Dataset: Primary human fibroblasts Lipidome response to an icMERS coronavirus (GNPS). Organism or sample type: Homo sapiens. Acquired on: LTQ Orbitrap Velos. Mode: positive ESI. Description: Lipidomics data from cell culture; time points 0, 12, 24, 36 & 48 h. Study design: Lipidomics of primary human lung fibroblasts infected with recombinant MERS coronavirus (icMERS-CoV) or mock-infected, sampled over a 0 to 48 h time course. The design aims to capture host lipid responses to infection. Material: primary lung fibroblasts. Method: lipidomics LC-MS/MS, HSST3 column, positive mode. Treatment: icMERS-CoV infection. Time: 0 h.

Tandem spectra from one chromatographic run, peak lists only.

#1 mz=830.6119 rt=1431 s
309.302:19 310.316:19 311.311:10 812.805:7 813.708:100

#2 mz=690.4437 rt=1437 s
241.158:98 287.128:42 427.334:67 473.280:100 555.457:7 613.476:63 672.388:12 673.537:17

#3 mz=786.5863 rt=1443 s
133.086:22 134.089:6 184.073:30 309.279:94 310.282:100 311.285:49

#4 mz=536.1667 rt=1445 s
149.045:61 167.056:19 221.085:10 223.064:8 225.043:8 239.095:7 281.051:59 299.062:100 326.966:7 341.018:7 344.977:33 359.029:14 415.037:20

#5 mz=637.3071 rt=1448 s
337.024:7 393.087:16 469.118:4 525.181:39 581.243:100 637.305:14

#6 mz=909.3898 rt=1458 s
360.137:7 375.161:54 376.168:75 391.192:10 404.187:8 635.266:5 909.389:100

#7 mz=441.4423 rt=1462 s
111.068:6 223.123:4 239.191:4 241.201:54 255.151:32 259.295:5 267.267:5 269.109:11 271.300:4 283.352:10 287.231:5 295.216:6 297.211:9 309.326:13 311.162:7 313.248:5 315.264:15 329.190:5 339.420:5 353.326:11 354.383:10 357.277:17 365.241:6 367.331:16 379.342:5 381.313:27 382.378:6 383.382:18 385.290:40 395.430:5 400.188:5 405.433:10 409.296:9 423.434:100 424.316:34 441.439:64

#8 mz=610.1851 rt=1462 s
149.045:16 167.055:5 221.084:24 239.095:15 281.051:12 285.010:28 299.062:23 344.976:5 355.070:100 400.985:10 415.037:10 418.996:8

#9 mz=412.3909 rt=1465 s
223.273:4 272.278:5 273.152:4 310.332:5 337.305:4 352.370:55 353.217:6 354.371:9 359.239:9 366.653:6 367.448:4 371.313:10 374.713:5 377.222:9 394.374:100 395.349:36 396.383:5

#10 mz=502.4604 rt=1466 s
140.127:6 363.359:42 389.421:8 390.383:100 485.419:5

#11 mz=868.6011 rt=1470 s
227.167:100 309.344:18 431.406:5 475.476:4 487.424:6 683.761:5 810.711:5 833.735:4 850.747:9 851.751:80

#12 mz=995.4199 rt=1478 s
499.273:29 515.259:15 517.278:15 545.467:17 602.481:18 641.448:16 663.548:19 665.623:14 689.762:14 703.680:22 712.897:38 717.554:36 732.266:16 738.667:15 739.507:22 773.410:46 776.734:18 804.684:17 807.894:18 838.737:19 845.739:63 846.704:16 873.695:18 875.867:16 881.740:37 897.605:19 905.740:23 910.673:100 913.880:17 934.058:35 935.664:47 960.689:36 964.390:31 974.130:25 977.820:96 978.623:50

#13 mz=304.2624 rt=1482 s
122.094:8 135.987:39 149.146:4 185.065:7 191.131:17 201.202:5 202.165:4 219.223:6 227.220:4 233.249:5 241.116:6 258.172:5 260.324:12 286.060:100 287.186:58 302.332:5

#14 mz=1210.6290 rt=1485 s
271.306:6 325.272:15 419.331:12 457.418:6 475.309:14 515.443:5 531.445:5 589.654:6 609.372:8 625.448:8 647.621:6 664.171:6 703.538:7 741.666:5 759.546:19 853.683:5 889.678:7 891.547:13 914.630:7 931.880:6 949.682:6 954.583:8 988.643:5 1025.712:31 1042.743:5 1043.692:17 1064.011:6 1081.820:10 1099.889:6 1126.017:9 1157.872:31 1163.673:6 1174.775:7 1175.782:100 1192.862:19 1193.755:82

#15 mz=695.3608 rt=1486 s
184.086:11 283.315:11 310.926:10 337.268:8 421.372:10 439.188:16 463.362:9 507.429:9 530.759:9 549.270:9 554.986:8 559.406:10 565.448:11 591.466:12 597.538:11 607.530:11 608.577:23 611.367:9 619.477:20 620.955:18 621.603:19 622.322:11 634.440:29 635.560:41 636.719:12 637.564:45 639.498:8 651.730:16 659.481:51 660.568:17 662.891:12 663.637:16 676.676:20 677.575:100 678.605:56 687.077:22

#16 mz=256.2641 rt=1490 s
125.139:3 137.103:2 154.184:2 158.141:3 167.060:2 170.140:3 174.100:2 180.040:3 196.137:10 197.215:5 214.253:4 224.167:2 238.192:35 239.143:47 244.017:2 256.263:100

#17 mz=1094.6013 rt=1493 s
341.272:21 493.318:32 569.374:4 609.597:5 625.412:44 777.436:100 853.451:4 909.559:59 1009.510:4 1076.990:7

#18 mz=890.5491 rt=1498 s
95.086:5 101.060:48 109.101:4 111.044:28 115.075:16 129.055:10 169.086:18 183.101:8 183.174:5 187.096:23 227.128:6 241.144:19 241.216:100 287.149:14 301.165:11 427.305:10

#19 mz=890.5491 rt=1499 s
241.168:54 287.087:13 301.152:27 427.334:51 441.341:38 487.277:89 609.647:5 613.461:23 615.468:11 627.457:100 673.394:97 755.553:16 803.670:4 813.582:71 872.546:5 873.599:4

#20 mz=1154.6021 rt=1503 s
283.098:12 307.347:10 309.284:25 553.350:29 584.324:11 651.290:17 704.641:13 713.572:14 736.212:13 766.382:21 767.784:17 782.417:11 798.345:24 862.851:22 877.080:14 897.563:29 906.758:14 910.559:11 926.641:13 970.566:21 996.863:10 999.572:13 1001.769:25 1005.089:16 1025.628:49 1055.064:25 1069.379:10 1069.995:14 1078.403:12 1081.350:17 1096.078:33 1096.772:15 1118.759:33 1136.843:23 1137.898:100 1145.910:50

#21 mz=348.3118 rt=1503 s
90.063:100 106.904:61 107.934:34 109.102:87 123.118:45 124.084:41 124.116:30 138.093:54 151.096:63 204.073:35 212.811:33 236.912:33 260.761:40 295.099:34 330.206:42 330.280:73 332.846:46 346.045:40

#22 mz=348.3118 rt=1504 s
89.065:5 90.107:4 133.071:17 134.160:9 151.022:100 152.068:42 220.246:5 250.302:4 271.180:7 285.097:6 286.333:35 297.057:6 308.772:5 313.045:19 330.281:41 331.313:47 340.079:12

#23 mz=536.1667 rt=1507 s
149.045:60 167.055:19 221.084:11 223.063:8 225.043:7 239.095:7 281.051:56 299.062:100 326.966:6 341.018:7 344.976:32 359.029:14 415.036:20

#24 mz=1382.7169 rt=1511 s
325.268:4 419.375:11 569.409:13 609.434:7 702.884:7 703.533:55 853.619:9 987.587:88 1119.757:7 1137.856:23 1150.642:6 1177.766:4 1197.660:5 1231.755:9 1271.237:8 1271.901:100 1279.115:8 1297.745:5 1319.730:9 1339.013:4 1354.663:5 1365.660:41

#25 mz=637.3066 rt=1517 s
337.024:14 393.086:26 469.117:7 525.180:52 581.242:100 637.305:9

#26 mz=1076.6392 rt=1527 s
241.210:26 287.186:14 301.192:13 427.336:30 441.353:20 473.330:17 487.372:23 613.456:37 615.594:4 627.494:55 673.492:78 755.634:6 799.700:19 801.461:16 813.583:100 814.604:4 859.530:85 941.685:17 999.812:46 1033.526:4 1059.863:5

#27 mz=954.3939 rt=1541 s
149.023:81 199.075:39 217.086:23 235.096:30 297.040:9 383.113:12 385.127:6 401.123:100 433.163:6 469.186:6

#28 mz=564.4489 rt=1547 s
309.304:7 310.304:13 547.739:17 548.490:100

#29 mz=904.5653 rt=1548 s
101.060:28 111.044:14 115.075:36 129.055:10 169.086:6 183.101:20 187.096:18 201.112:11 241.144:18 241.216:100 255.159:12 301.165:26 315.180:6 427.306:9 441.321:13

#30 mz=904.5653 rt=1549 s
241.189:62 301.171:34 315.181:17 427.442:19 441.368:100 501.313:94 627.494:74 629.507:11 641.499:84 687.439:94 755.584:7 769.684:9 827.684:73 886.716:10 887.707:8

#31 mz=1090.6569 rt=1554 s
101.060:37 111.044:19 115.075:29 129.055:11 169.086:9 183.101:16 187.096:28 201.112:9 227.127:5 241.143:29 241.216:100 255.159:10 287.149:6 301.165:27 311.294:12 373.186:5 387.202:6 427.306:19 441.322:8

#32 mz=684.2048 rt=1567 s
149.045:40 167.055:13 221.084:30 223.064:5 225.043:38 239.095:22 281.051:12 285.010:34 297.279:41 299.062:21 324.987:5 341.018:47 355.070:27 359.029:100 400.985:12 418.996:9 429.088:5

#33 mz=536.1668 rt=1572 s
149.045:48 167.056:15 221.084:10 223.064:10 239.095:6 281.052:56 299.062:100 341.018:8 344.977:21 359.029:16 415.037:44

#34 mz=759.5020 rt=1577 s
149.045:29 150.044:5 167.056:12 184.073:100 185.077:11 221.084:17 222.087:5 225.043:13 226.043:4 239.094:14 281.051:32 282.051:14 299.062:58 300.062:26 341.018:15 342.019:12 344.975:5 355.069:21 356.070:19 359.028:31 360.029:23 415.037:23 416.037:23 429.088:12 430.088:18 503.105:5 504.108:7

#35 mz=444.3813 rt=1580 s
257.277:9 311.307:5 318.285:7 325.398:17 339.362:8 359.259:11 368.391:4 370.388:7 384.358:10 385.436:4 386.331:9 388.274:6 399.444:5 402.474:5 408.287:10 409.287:7 412.374:10 416.400:10 426.300:74 427.263:100 428.175:10

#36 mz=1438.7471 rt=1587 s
419.208:24 459.183:14 563.497:14 569.461:44 609.452:34 703.541:47 759.578:16 852.213:13 875.525:13 893.612:15 894.744:14 905.959:12 983.681:9 985.876:11 987.551:9 1025.639:49 1042.940:43 1043.639:86 1098.138:13 1119.721:10 1137.483:38 1138.433:19 1175.976:25 1177.773:41 1269.896:18 1271.813:24 1283.559:11 1287.913:25 1289.894:23 1306.005:13 1309.824:61 1312.531:10 1327.751:74 1380.509:13 1403.640:100 1421.986:64

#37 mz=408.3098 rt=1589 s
220.148:18 221.189:93 222.202:17 248.197:9 249.156:35 250.172:100 266.178:74 267.177:7 294.270:8 334.357:8 362.339:72 389.419:7 390.354:18 391.375:6 406.347:34 408.316:9

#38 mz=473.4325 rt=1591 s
239.212:6 244.208:16 253.205:6 267.224:5 277.249:6 286.296:4 312.325:5 329.276:6 339.170:5 342.270:9 346.303:4 347.174:5 357.323:4 373.416:5 385.359:9 389.343:5 399.232:10 401.396:6 413.316:12 414.389:7 415.302:9 417.328:40 418.413:6 427.391:5 429.334:6 437.424:5 438.495:5 441.434:9 445.409:5 455.372:100 456.332:56 465.065:10

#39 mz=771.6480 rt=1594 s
239.231:11 303.377:15 383.299:11 389.437:16 417.468:11 497.398:13 563.227:10 583.488:16 615.551:11 627.805:14 629.633:13 630.789:11 639.549:11 641.437:14 659.721:17 673.748:30 674.803:15 680.430:11 681.643:10 686.500:14 692.517:13 697.088:13 699.716:24 711.750:48 712.800:11 713.608:40 723.866:16 729.985:11 731.352:19 736.649:12 739.867:18 753.054:20 753.725:100 754.763:80 756.533:12 762.891:23

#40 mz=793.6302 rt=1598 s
373.385:11 439.367:13 449.453:13 467.034:12 509.425:23 517.440:11 549.506:13 593.786:16 603.575:13 606.834:28 608.771:100 614.871:17 617.769:15 645.795:15 652.794:11 663.573:13 673.487:11 675.567:20 680.566:13 703.629:23 705.347:13 730.521:19 733.627:14 734.816:16 735.653:29 736.512:10 741.556:15 747.792:11 749.573:10 756.507:32 757.589:22 758.672:23 763.443:16 775.583:97 776.536:55 778.475:12
